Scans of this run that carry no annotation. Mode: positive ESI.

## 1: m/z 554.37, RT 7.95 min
145.06 541
249.12 385
253.11 437
323.88 395
352.85 427
357.15 364
364.83 395
447.30 406
493.91 427
551.33 468
551.37 593
551.85 385
552.63 427
554.37 999

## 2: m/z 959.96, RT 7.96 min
200.95 248
216.91 242
226.95 999
264.98 212
279.46 357
325.15 212
337.23 345
361.27 297
420.93 224
505.31 260
592.77 321
625.83 230
745.51 230
834.67 224

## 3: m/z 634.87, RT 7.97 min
90.98 221
114.35 209
137.06 235
142.90 209
158.96 721
226.88 182
226.95 999
277.16 191
497.10 187
549.27 213
588.89 191
611.38 217
619.44 195
632.43 226

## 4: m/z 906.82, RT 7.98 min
124.12 181
158.97 177
226.44 160
226.95 999
294.95 136
362.93 327
430.92 300
434.92 147
435.89 140
497.32 167
525.72 143
591.79 147
678.71 143
863.56 140

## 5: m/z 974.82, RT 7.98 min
76.97 166
135.00 170
158.96 214
226.95 999
287.14 163
320.82 198
362.93 258
430.91 345
496.17 163
606.87 174
732.78 281
743.65 190
971.66 210
971.87 182

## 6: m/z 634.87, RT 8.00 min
47.94 188
144.61 175
158.96 999
159.96 150
159.98 157
226.95 651
240.92 150
295.02 153
379.23 188
391.29 153
598.91 175
609.39 153
616.78 166
634.51 225

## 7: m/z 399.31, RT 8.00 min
123.04 246
140.96 290
242.91 246
283.27 326
325.40 195
340.00 275
353.92 36
399.23 166
399.31 999

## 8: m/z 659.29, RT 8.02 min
158.96 53
184.90 58
217.57 49
320.87 71
322.70 52
336.88 50
347.22 51
391.17 98
392.16 86
494.78 50
495.26 62
657.07 61
657.33 49
659.28 999

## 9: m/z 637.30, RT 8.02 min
119.09 160
147.11 184
163.02 161
175.01 115
226.95 147
227.05 134
296.11 123
337.02 795
338.02 134
393.08 699
525.18 409
526.17 141
581.24 999
582.24 274

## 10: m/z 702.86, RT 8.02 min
158.96 59
226.95 241
361.19 31
392.17 50
416.18 33
416.85 32
434.34 35
500.24 34
658.91 35
659.29 999
660.29 494
660.42 34
661.29 124
677.30 32

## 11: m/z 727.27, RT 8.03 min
158.97 83
184.89 83
213.03 75
252.87 112
262.16 68
659.28 999
660.29 406
661.30 141
667.61 69
669.33 69
677.30 71
685.43 148
724.65 75
724.83 76

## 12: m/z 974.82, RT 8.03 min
53.81 176
95.78 208
175.04 218
226.95 450
269.14 218
281.31 186
335.18 260
341.02 197
362.93 243
430.92 310
488.82 186
576.26 176
659.29 999
660.29 580

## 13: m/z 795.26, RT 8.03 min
193.09 156
237.09 108
308.87 113
352.89 118
392.45 103
420.92 133
427.34 164
518.77 103
659.29 999
660.29 350
660.38 103
661.28 141
663.54 111
727.28 194

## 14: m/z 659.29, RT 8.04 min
118.79 42
252.87 40
291.13 40
312.87 41
333.21 65
358.93 39
389.26 51
391.16 53
392.17 47
452.84 43
460.53 40
621.43 48
627.40 42
659.29 999

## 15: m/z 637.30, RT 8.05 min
147.12 398
158.96 249
163.02 252
226.95 239
239.05 239
337.02 664
393.09 429
449.14 131
525.18 547
526.17 283
581.24 999
582.25 360
637.30 164
637.35 128

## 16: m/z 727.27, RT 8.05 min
179.10 92
256.09 79
375.90 81
466.86 83
524.77 85
531.28 85
595.30 81
652.60 85
659.29 999
660.29 451
661.84 97
692.45 86
725.64 81
727.47 85

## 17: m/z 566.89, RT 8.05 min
83.60 274
118.17 274
133.08 404
136.21 294
156.68 280
158.96 821
158.99 301
226.95 999
227.94 267
241.07 301
267.27 322
349.29 329
563.82 315
565.16 280

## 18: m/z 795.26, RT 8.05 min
106.95 202
252.87 284
306.12 218
348.16 183
432.85 206
523.81 206
631.10 183
659.28 999
659.39 260
660.29 428
662.29 249
727.41 202
744.94 206
795.54 268

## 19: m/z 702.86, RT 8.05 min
139.08 59
158.93 54
158.96 238
208.06 56
226.95 332
307.16 65
430.93 52
659.29 999
659.55 53
660.29 415
661.29 288
678.29 76
699.45 60
700.50 52

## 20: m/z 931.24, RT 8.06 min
158.96 470
183.43 450
195.07 480
209.20 450
226.95 803
247.13 568
247.19 480
265.10 450
268.96 480
362.91 470
388.85 598
405.20 519
603.29 509
659.29 999

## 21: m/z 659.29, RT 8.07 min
88.07 186
135.08 175
182.89 190
184.89 369
200.95 183
227.20 220
319.16 194
371.16 280
380.44 179
385.18 183
399.88 179
464.36 186
659.29 999
659.46 265

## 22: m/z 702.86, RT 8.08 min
75.52 252
87.36 230
133.57 230
158.96 583
226.95 999
227.96 438
362.92 336
591.38 274
592.38 230
659.29 588
659.30 323
676.79 234
699.46 265
700.44 261

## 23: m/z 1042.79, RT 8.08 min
51.01 242
63.01 220
158.97 202
226.95 999
299.07 237
362.93 488
566.88 242
633.26 202
638.46 206
689.76 211
695.80 220
724.73 269
790.23 220
816.67 220

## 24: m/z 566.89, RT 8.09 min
73.96 140
84.75 130
96.62 159
109.11 166
132.99 135
140.17 135
158.96 999
209.03 185
213.01 166
220.93 148
226.95 558
227.00 140
235.13 137
284.30 132

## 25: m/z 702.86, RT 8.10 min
138.07 123
158.96 269
164.08 103
168.90 112
226.95 999
325.15 108
357.25 110
460.41 123
600.53 112
613.38 112
659.28 134
660.29 181
667.78 105
700.48 108

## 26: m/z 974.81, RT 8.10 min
90.98 191
158.96 781
180.59 200
226.95 999
294.94 249
297.19 244
362.93 697
387.27 226
427.22 195
430.91 386
498.91 244
518.85 186
616.58 209
701.77 213

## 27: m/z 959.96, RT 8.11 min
133.46 484
160.97 525
198.96 515
222.12 515
226.95 999
250.96 515
415.78 434
527.77 444
697.79 555
710.79 434
729.81 515
744.73 444
827.69 404
844.43 464

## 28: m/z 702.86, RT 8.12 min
76.52 202
107.53 251
124.81 198
158.96 330
226.95 999
228.95 242
351.18 211
360.17 194
405.35 185
434.90 198
469.19 180
591.38 180
699.03 286
699.42 220

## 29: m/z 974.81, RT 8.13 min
158.96 168
226.95 999
294.94 400
311.19 182
357.91 151
362.93 363
430.91 699
498.87 175
498.90 219
573.87 155
574.42 165
620.21 172
629.43 155
776.68 168

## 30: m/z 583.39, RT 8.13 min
115.08 225
183.54 179
226.96 198
251.09 156
264.92 175
347.32 210
387.21 210
414.83 168
418.27 172
424.18 164
451.36 164
497.46 183
505.79 164
583.39 999

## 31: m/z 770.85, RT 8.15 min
158.96 320
226.95 999
226.99 205
228.95 222
235.15 239
277.15 230
313.17 196
313.21 226
328.40 201
330.21 226
405.30 205
532.28 209
619.39 201
767.70 252

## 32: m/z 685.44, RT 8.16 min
158.99 303
179.11 313
226.95 361
307.10 298
363.25 260
376.17 282
467.81 308
547.26 303
550.77 340
582.87 303
643.28 345
650.91 324
685.43 999
685.53 298

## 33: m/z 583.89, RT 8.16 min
195.11 407
222.91 377
252.20 318
331.89 444
336.84 318
381.12 400
447.29 340
545.85 303
554.36 318
581.60 348
582.35 326
582.39 303
583.51 311
583.89 999

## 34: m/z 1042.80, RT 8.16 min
121.93 202
158.96 616
217.75 242
226.95 999
242.94 255
347.13 251
362.93 603
363.95 211
388.88 207
419.29 207
440.14 189
539.78 189
806.04 229
951.09 194

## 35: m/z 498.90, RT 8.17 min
75.16 217
108.95 192
116.07 172
121.06 192
158.96 999
184.91 271
198.11 246
217.93 261
226.95 212
233.14 197
299.20 226
320.93 187
496.33 463
497.29 202

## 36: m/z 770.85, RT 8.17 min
68.45 145
140.78 148
158.97 544
162.22 177
226.95 999
228.96 148
294.94 195
362.92 165
371.16 151
373.19 145
430.91 171
739.00 183
750.74 148
751.49 192

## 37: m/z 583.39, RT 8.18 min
135.01 217
158.96 277
164.08 172
191.07 180
209.38 195
240.93 221
262.90 210
280.90 150
326.31 150
330.89 165
352.85 183
380.86 157
583.39 999
583.62 153

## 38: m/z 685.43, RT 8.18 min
106.46 300
226.96 358
331.19 283
355.14 427
370.57 335
375.17 300
402.86 254
416.27 294
430.30 352
663.09 266
682.79 254
683.35 312
685.43 999
685.56 364

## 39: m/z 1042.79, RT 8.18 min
98.99 212
153.05 223
220.15 305
226.95 999
294.92 217
315.21 280
362.93 616
363.92 223
371.16 233
430.92 481
495.21 223
566.88 228
685.57 228
748.51 233

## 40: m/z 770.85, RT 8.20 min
83.50 162
102.50 140
158.96 652
215.07 127
216.92 159
223.48 121
226.95 999
362.92 269
423.19 124
429.26 129
441.34 159
624.40 121
770.51 180
770.69 124

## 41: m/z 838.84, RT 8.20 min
51.39 147
73.24 109
126.17 113
158.87 166
158.97 326
226.95 999
227.96 191
362.92 335
364.21 121
389.16 104
430.91 171
431.92 111
435.17 109
448.49 121

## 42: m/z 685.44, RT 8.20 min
158.96 682
162.94 509
185.71 519
199.10 423
233.08 423
237.11 471
299.28 451
490.19 432
616.85 500
649.90 471
650.43 567
667.12 471
682.80 432
685.44 999

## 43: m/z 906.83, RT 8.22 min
56.93 129
93.40 147
158.91 163
160.98 129
226.91 129
226.95 999
227.96 245
231.82 131
311.29 142
362.92 329
430.91 389
472.78 137
596.83 155
837.75 129

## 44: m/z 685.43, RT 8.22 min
110.50 346
159.97 346
161.06 274
312.87 366
356.18 300
362.93 294
373.15 281
572.04 346
573.53 287
638.74 281
661.93 379
683.48 281
685.43 999
685.61 320

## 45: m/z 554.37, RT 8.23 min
60.18 285
116.68 272
144.92 321
162.94 520
226.94 260
230.93 381
255.12 315
261.07 272
309.17 309
366.89 285
403.32 351
472.80 315
538.33 339
554.36 999

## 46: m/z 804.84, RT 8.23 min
83.17 255
129.50 311
158.97 333
226.95 999
319.15 272
352.90 272
361.20 255
374.18 272
381.85 283
385.20 250
430.90 266
615.79 278
624.29 272
667.34 272

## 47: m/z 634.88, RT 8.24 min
79.64 168
123.04 144
144.93 180
147.12 168
158.96 876
222.14 168
226.95 999
227.95 288
231.99 162
254.90 153
279.19 156
294.17 153
294.94 198
569.37 177

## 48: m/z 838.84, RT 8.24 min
48.50 94
62.82 122
90.98 81
158.96 119
226.95 999
227.00 88
227.96 136
294.96 93
362.93 286
377.36 91
601.83 93
746.82 81
808.50 89
838.62 84

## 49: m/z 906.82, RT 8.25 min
149.88 187
158.96 386
216.99 202
226.95 999
226.99 169
294.94 138
332.12 156
335.10 156
362.93 438
416.85 144
430.91 276
535.27 141
635.42 144
670.79 153

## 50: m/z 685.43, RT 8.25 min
158.98 245
181.08 229
253.15 240
312.86 229
352.88 224
357.20 224
366.88 240
434.93 224
639.56 245
641.42 260
663.76 224
683.55 398
685.44 999
685.52 510

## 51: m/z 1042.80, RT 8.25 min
154.26 290
158.96 679
226.95 999
227.96 201
268.21 222
293.99 252
294.94 235
362.92 602
430.91 640
439.24 201
554.77 235
566.91 239
594.00 205
688.62 218

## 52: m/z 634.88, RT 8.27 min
158.97 999
192.88 234
226.95 874
227.97 328
278.18 234
307.23 281
371.17 245
544.49 250
545.37 338
558.39 302
593.69 265
598.39 260
632.44 245
634.52 390

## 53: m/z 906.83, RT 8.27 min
57.31 206
158.97 253
173.16 214
226.95 999
294.94 274
302.21 201
362.92 429
363.92 214
402.32 227
430.91 583
589.72 232
663.73 223
714.79 326
874.10 236

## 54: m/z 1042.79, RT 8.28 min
90.99 210
158.96 218
226.95 999
227.96 179
228.96 198
263.13 222
362.93 342
430.91 540
508.80 233
575.10 167
731.75 171
799.79 179
910.74 194
1042.75 210

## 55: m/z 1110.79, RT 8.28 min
158.97 168
226.95 999
286.15 144
362.93 434
430.92 209
478.39 168
498.91 161
634.88 157
764.82 154
767.10 154
770.11 147
791.84 168
830.74 161
838.16 188

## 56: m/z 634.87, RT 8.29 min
46.86 129
47.41 146
64.29 124
90.97 119
158.97 588
158.99 116
165.06 136
205.71 111
226.88 129
226.95 999
227.96 119
262.92 124
263.16 111
335.17 114

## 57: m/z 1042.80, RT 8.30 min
118.03 260
158.97 306
184.92 265
226.91 224
226.95 999
250.04 224
294.94 229
353.24 245
362.93 347
383.90 240
430.91 479
457.83 250
566.26 245
634.87 403

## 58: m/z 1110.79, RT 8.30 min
128.19 298
158.96 442
226.95 999
227.96 393
233.07 209
366.90 318
430.92 343
445.38 234
498.89 338
566.87 313
566.92 268
747.34 249
749.83 239
837.63 229

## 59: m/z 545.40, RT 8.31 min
102.35 171
133.11 141
140.96 171
166.21 154
230.93 191
251.19 134
283.16 137
355.17 161
390.84 144
402.25 148
522.81 137
543.49 235
545.35 191
545.40 999

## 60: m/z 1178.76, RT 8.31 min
133.93 234
226.95 999
264.54 219
284.62 400
294.94 404
296.99 346
362.93 726
394.45 224
420.19 253
430.92 278
566.88 219
900.97 224
939.55 253
1070.73 229

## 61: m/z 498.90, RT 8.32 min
66.88 374
82.57 313
103.10 343
112.32 297
138.06 557
154.25 305
158.54 328
158.96 999
226.95 572
226.99 381
345.20 389
366.05 404
375.25 336
399.25 351

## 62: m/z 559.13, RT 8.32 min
132.94 268
158.98 244
240.92 505
244.88 256
267.00 268
282.28 291
291.16 303
330.88 440
348.89 250
411.62 333
557.49 553
559.13 999
559.40 250
559.46 297

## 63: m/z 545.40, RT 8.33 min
77.43 242
106.53 213
107.96 232
209.01 232
261.19 208
273.18 208
284.26 247
314.15 272
401.31 228
445.41 208
478.32 307
510.33 208
543.51 272
545.40 999

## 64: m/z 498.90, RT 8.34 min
54.56 220
64.46 234
111.12 243
158.97 999
161.01 230
162.94 472
252.89 225
295.13 252
300.93 243
329.20 252
376.17 270
389.24 230
428.41 234
496.31 225

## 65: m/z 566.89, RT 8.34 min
57.22 165
59.50 168
90.98 318
158.96 999
159.97 168
167.10 168
226.95 651
227.96 306
279.16 226
340.87 195
352.90 168
532.36 172
563.91 218
567.03 195

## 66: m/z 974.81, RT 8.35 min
138.09 165
168.14 135
170.05 138
226.95 999
243.94 149
263.13 133
294.93 184
362.92 181
363.82 133
430.91 265
498.91 222
566.82 133
679.40 146
706.16 133

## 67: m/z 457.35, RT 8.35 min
142.95 150
152.15 110
184.91 106
211.99 127
224.50 164
242.81 192
252.88 113
292.53 137
355.76 137
356.85 140
361.24 137
372.22 154
457.29 96
457.35 999

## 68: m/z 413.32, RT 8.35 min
140.96 256
152.54 264
205.00 288
222.92 248
235.09 336
292.39 368
346.23 296
371.16 543
372.15 296
372.20 280
410.24 408
411.43 368
413.32 999
413.40 256

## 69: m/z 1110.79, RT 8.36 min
64.90 356
131.26 226
148.13 271
200.95 246
226.95 999
324.61 256
362.92 778
408.86 226
430.91 949
443.33 261
498.90 301
498.95 241
573.18 236
872.75 326

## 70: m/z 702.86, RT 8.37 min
71.58 131
90.98 115
142.81 111
158.96 423
167.83 97
196.09 101
226.95 999
227.96 191
228.95 115
362.93 181
431.23 101
669.97 103
699.61 101
700.48 103

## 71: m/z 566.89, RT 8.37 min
89.07 241
93.25 235
158.96 640
162.94 229
178.91 306
226.95 999
227.95 229
321.05 241
370.08 259
429.30 247
430.85 229
460.90 282
564.62 364
565.33 241

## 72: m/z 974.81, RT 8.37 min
98.23 249
144.76 167
158.97 498
226.95 999
287.09 200
317.19 182
362.92 546
371.17 175
414.79 186
430.91 523
431.92 308
498.90 264
545.40 175
909.47 193

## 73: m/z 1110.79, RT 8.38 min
124.35 345
226.95 694
227.96 290
301.40 370
303.18 260
362.92 999
378.99 639
430.91 595
566.88 330
615.29 285
634.87 320
655.73 285
753.73 295
974.85 280

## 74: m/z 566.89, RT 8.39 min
90.98 178
106.96 181
123.04 167
145.07 153
159.96 192
162.94 181
226.95 999
226.99 178
227.95 146
365.30 185
532.35 174
534.31 174
545.36 149
563.33 185

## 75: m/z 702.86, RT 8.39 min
90.98 112
118.30 78
128.30 80
158.96 344
170.28 83
226.83 98
226.95 999
371.26 78
415.31 85
504.44 78
595.39 78
622.37 102
643.60 83
700.93 83

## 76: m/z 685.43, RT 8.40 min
73.02 129
131.51 199
144.93 137
155.66 124
158.98 177
226.95 124
227.72 126
299.07 129
409.27 129
541.68 150
639.43 129
663.46 142
685.44 999
685.64 188

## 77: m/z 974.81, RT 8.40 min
122.93 117
158.96 185
168.09 130
226.95 999
228.98 128
277.15 122
294.93 133
294.95 133
362.93 299
430.91 179
566.95 128
626.13 141
679.73 125
775.54 119

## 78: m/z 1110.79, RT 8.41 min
87.22 265
158.96 328
226.95 999
362.93 680
430.91 526
432.92 241
435.04 290
498.90 521
566.89 251
599.43 232
715.75 261
735.88 232
769.75 236
841.73 256

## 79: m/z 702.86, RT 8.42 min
69.56 86
75.02 85
158.96 493
226.95 999
248.04 91
294.94 167
326.49 88
357.20 100
363.84 90
428.34 91
472.41 95
647.49 83
670.42 85
703.23 88

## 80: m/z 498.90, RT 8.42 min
124.12 238
149.13 188
158.97 999
226.95 231
238.89 238
251.13 159
268.11 162
345.20 166
363.25 202
403.28 191
416.29 184
428.75 209
490.12 155
497.34 202

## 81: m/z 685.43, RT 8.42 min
165.16 125
215.13 108
226.95 157
230.93 123
285.05 110
298.91 106
330.90 137
425.29 137
621.43 118
638.73 110
651.36 135
685.44 999
685.54 106
685.61 115

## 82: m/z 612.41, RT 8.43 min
101.16 161
135.00 165
149.08 197
165.05 179
195.04 158
249.07 186
270.93 175
294.88 161
355.14 186
590.36 186
609.76 200
610.36 258
612.41 999
612.56 172

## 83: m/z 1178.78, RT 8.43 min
226.95 999
226.99 450
362.92 514
385.28 352
424.88 373
429.36 408
430.91 542
498.90 640
499.91 359
641.35 471
741.03 359
813.20 352
851.74 352
902.79 408

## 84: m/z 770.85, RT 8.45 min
90.98 105
118.48 84
123.11 89
158.73 82
158.96 207
159.00 87
226.95 999
237.12 87
301.21 127
345.22 96
430.85 93
735.72 109
748.51 96
768.54 91

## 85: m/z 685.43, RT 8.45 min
175.94 178
208.10 178
226.95 182
252.86 186
255.15 186
257.05 209
380.26 213
666.78 182
682.45 225
683.44 186
683.59 194
685.44 999
685.54 197
685.59 272

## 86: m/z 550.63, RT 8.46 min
155.97 268
183.07 268
193.09 268
199.12 238
203.90 250
257.06 232
270.25 285
298.36 297
298.92 238
361.23 232
435.74 256
474.37 345
530.85 238
550.63 999

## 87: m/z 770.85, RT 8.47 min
158.96 393
194.09 173
201.17 173
226.95 999
227.00 163
227.96 157
256.14 179
362.94 166
401.33 176
519.36 163
591.38 185
599.43 160
703.50 217
767.71 170

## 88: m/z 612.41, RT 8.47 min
103.01 392
150.04 288
213.04 337
223.61 343
301.21 398
319.44 276
334.27 270
505.40 349
576.45 263
577.38 294
610.34 435
610.40 288
612.42 999
612.56 306

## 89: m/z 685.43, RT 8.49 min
141.02 45
239.14 46
278.10 46
291.27 39
301.21 53
405.38 40
517.38 41
537.24 41
604.90 45
614.96 46
629.47 47
683.59 48
685.44 999
685.52 115

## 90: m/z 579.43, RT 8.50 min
85.78 367
158.96 367
174.94 376
183.07 393
222.91 333
301.21 999
302.20 350
330.89 709
335.19 333
359.22 333
552.63 418
576.37 504
576.42 410
577.34 504

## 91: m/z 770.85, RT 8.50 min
90.98 171
92.20 152
121.06 150
150.10 147
158.97 476
204.52 150
226.95 999
230.08 139
301.21 166
338.92 137
362.93 239
430.94 142
751.48 166
769.17 163

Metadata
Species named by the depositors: Actinomyces
MS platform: maXis
Study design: Fractions of extracts from 39 marine-derived actinomycete bacterial strains were analysed by LC-MS for natural product discovery. Solvent blanks are interspersed between samples. No experimental comparison is designed.
Data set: ICBG Stuffs Upload
